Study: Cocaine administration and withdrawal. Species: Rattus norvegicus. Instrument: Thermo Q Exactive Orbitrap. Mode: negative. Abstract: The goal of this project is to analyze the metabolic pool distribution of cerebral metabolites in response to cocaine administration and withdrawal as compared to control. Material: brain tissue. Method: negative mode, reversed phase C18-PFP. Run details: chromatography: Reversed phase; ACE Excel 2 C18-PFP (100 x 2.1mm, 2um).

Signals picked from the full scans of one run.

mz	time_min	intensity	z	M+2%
531.5	5.69	2.8e4	1	22
856.9	5.69	1.2e4	-	-
880.2	5.69	8.1e3	-	-
988.2	5.69	7.8e3	-	-
586.4	5.69	7.4e3	-	-
668.3	5.69	6.8e3	-	-
422.4	5.69	6.6e3	-	-
169.1	5.69	6.5e3	-	-
101.1	5.69	6.2e3	-	-
334.4	5.69	2.5e4	-	-
411.1	5.69	2.4e4	-	-
688.1	5.69	2.0e4	-	-
795.5	5.69	1.6e4	-	-
687.1	5.69	1.4e4	-	-
877.7	5.69	1.1e4	-	-
381.5	5.69	8.9e3	-	-
797.4	5.69	8.8e3	-	-
622.8	5.69	7.7e3	-	-
931.4	5.69	7.2e3	-	-
800.5	5.69	7.2e3	-	-
328.3	5.69	6.5e3	-	-
600.6	5.69	5.5e3	-	-
336.5	5.70	2.1e4	-	-
360.5	5.70	1.1e4	-	-
400.4	5.70	1.0e4	-	-
397.4	5.70	8.5e3	-	-
354.6	5.70	8.5e3	-	-
736.7	5.70	7.1e3	-	-
914.1	5.70	7.0e3	-	-
656.3	5.70	6.5e3	-	-
705.5	5.70	5.6e3	-	-
924.1	5.71	1.3e4	-	-
905.4	5.71	1.0e4	-	-
337.4	5.71	8.9e3	-	-
556.2	5.71	7.6e3	-	-
377.2	5.71	6.8e3	-	-
823.5	5.71	6.4e3	-	-
940.2	5.71	6.3e3	-	-
425.5	5.71	6.0e3	-	-
839.5	5.72	2.5e4	-	-
734.5	5.72	1.3e4	1	-
335.4	5.72	1.2e4	-	-
606.8	5.72	1.1e4	-	-
437.4	5.72	7.7e3	-	-
597.7	5.72	6.6e3	-	-
757.7	5.72	6.3e3	-	-
707.3	5.72	6.1e3	-	-
427.3	5.72	5.7e3	-	-
754.9	5.72	1.7e4	-	-
356.8	5.72	1.3e4	-	-
800.2	5.72	1.2e4	-	-
251.3	5.72	1.2e4	-	-
884.5	5.72	1.1e4	-	-
770.4	5.72	9.5e3	-	-
898.6	5.72	8.7e3	-	-
703.6	5.72	7.6e3	-	-
920.6	5.72	7.0e3	1	-
695.5	5.73	3.0e4	1	-
718.6	5.73	2.9e4	-	-
604.0	5.73	2.6e4	1	-
796.4	5.73	2.0e4	-	-
891.9	5.73	1.6e4	-	-
550.5	5.73	1.1e4	1	-
776.7	5.73	9.7e3	-	-
588.3	5.73	9.7e3	1	-
654.4	5.73	9.4e3	-	-
617.4	5.73	9.4e3	-	-
956.2	5.73	8.3e3	-	-
836.8	5.73	7.5e3	-	-
753.7	5.73	7.1e3	-	-
693.5	5.73	6.2e3	-	-
465.5	5.73	6.2e3	-	-
918.6	5.73	6.1e3	-	-
706.4	5.73	5.6e3	-	-
794.4	5.74	2.9e4	-	-
929.8	5.74	1.5e4	1	-
673.9	5.74	1.4e4	-	-
856.0	5.74	1.4e4	-	-
694.9	5.74	1.3e4	-	-
710.7	5.74	1.2e4	-	-
709.4	5.74	1.0e4	-	-
620.1	5.74	1.0e4	-	-
711.4	5.74	9.5e3	-	-
591.5	5.74	9.2e3	-	-
610.0	5.74	8.2e3	-	-
300.6	5.74	7.7e3	-	-
638.3	5.74	7.3e3	-	-
772.4	5.74	7.2e3	-	-
751.6	5.74	5.6e3	-	-
233.2	5.74	5.6e3	-	-
839.9	5.74	3.5e4	-	-
496.4	5.74	2.5e4	1	11
964.9	5.74	1.2e4	1	-
878.0	5.74	1.1e4	-	-
627.5	5.74	1.0e4	-	-
493.5	5.74	9.1e3	-	-
621.3	5.74	8.2e3	-	-
457.4	5.74	7.8e3	-	-
678.3	5.74	7.8e3	-	-
601.3	5.74	7.1e3	-	-
349.2	5.74	6.9e3	-	-
165.0	5.74	5.8e3	-	-
756.3	5.75	1.0e4	-	-
733.8	5.75	9.5e3	-	-
932.7	5.75	8.4e3	1	-
777.8	5.75	7.8e3	-	-
849.4	5.75	6.3e3	-	-
501.4	5.76	1.5e4	-	-
129.0	5.76	1.5e4	-	-
916.1	5.76	1.4e4	-	-
400.5	5.76	1.0e4	-	-
923.2	5.76	1.0e4	-	-
964.4	5.76	9.2e3	-	-
881.3	5.76	2.8e4	-	-
374.8	5.76	2.5e4	-	-
418.4	5.76	2.5e4	-	-
801.8	5.76	1.4e4	-	-
535.6	5.76	1.3e4	-	-
769.1	5.76	1.2e4	-	-
964.0	5.76	1.1e4	-	-
837.5	5.76	1.0e4	-	-
324.3	5.76	1.0e4	-	-
663.9	5.76	9.7e3	-	-
701.6	5.76	9.4e3	-	-
854.4	5.76	8.8e3	-	-
492.4	5.76	7.1e3	-	-
707.7	5.76	6.5e3	-	-
407.2	5.77	2.7e4	-	-
917.9	5.77	1.9e4	-	-
323.4	5.77	8.3e3	-	-
271.3	5.77	7.4e3	-	-
886.0	5.77	5.6e3	-	-
314.2	5.78	1.8e4	-	-
421.3	5.78	1.7e4	-	-
859.6	5.78	1.6e4	-	-
239.3	5.78	1.4e4	-	-
375.5	5.78	1.2e4	-	-
306.3	5.78	9.4e3	-	-
931.9	5.78	8.5e3	-	-
435.6	5.78	8.5e3	-	-
805.6	5.78	7.9e3	-	-
876.6	5.79	2.5e4	-	-
712.5	5.79	1.5e4	1	-
608.8	5.79	1.5e4	-	-
699.6	5.79	9.6e3	-	-
474.4	5.79	8.5e3	-	-
491.2	5.79	8.2e3	-	-
502.4	5.79	7.9e3	-	-
318.3	5.79	7.2e3	-	-
694.4	5.79	6.9e3	-	-
635.0	5.79	3.6e4	-	-
890.7	5.79	1.7e4	-	-
857.4	5.79	1.4e4	-	-
677.7	5.79	1.3e4	-	-
639.6	5.79	1.0e4	-	-
545.4	5.79	9.7e3	-	-
866.5	5.79	9.3e3	-	-
651.4	5.79	8.9e3	-	-
733.4	5.79	8.6e3	-	-
780.3	5.79	8.3e3	1	-
778.7	5.79	6.1e3	-	-
505.4	5.79	6.0e3	-	-
905.6	5.80	2.2e4	-	-
698.7	5.80	9.4e3	-	-
448.5	5.80	9.4e3	-	-
619.6	5.80	8.6e3	-	-
226.5	5.80	6.7e3	-	-
685.9	5.81	2.4e4	1	-
841.0	5.81	2.3e4	-	-
858.8	5.81	1.2e4	-	-
889.0	5.81	1.2e4	-	-
326.8	5.81	1.1e4	-	-
928.4	5.81	1.1e4	-	-
827.1	5.81	9.4e3	-	-
629.7	5.81	8.4e3	-	-
553.4	5.81	7.8e3	-	-
247.0	5.81	6.6e3	-	-
449.5	5.81	6.3e3	-	-
487.3	5.81	6.0e3	-	-
709.7	5.81	5.7e3	-	-
395.3	5.81	3.3e4	-	-
685.6	5.81	2.7e4	1	-
291.3	5.81	1.8e4	1	-
393.1	5.81	1.7e4	-	-
647.8	5.81	1.6e4	-	-
273.3	5.81	1.5e4	-	-
621.5	5.81	1.1e4	-	-
706.7	5.81	8.8e3	-	-
955.1	5.81	7.8e3	-	-
151.0	5.81	6.4e3	-	-
396.0	5.82	2.2e4	-	-
684.9	5.82	1.9e4	-	-
393.7	5.82	1.9e4	-	-
429.0	5.82	1.8e4	-	-
658.7	5.82	1.7e4	-	-
383.3	5.82	1.5e4	-	-
519.5	5.82	1.4e4	1	-
930.7	5.82	1.2e4	-	-
384.4	5.82	1.0e4	-	-
443.5	5.82	1.0e4	-	-
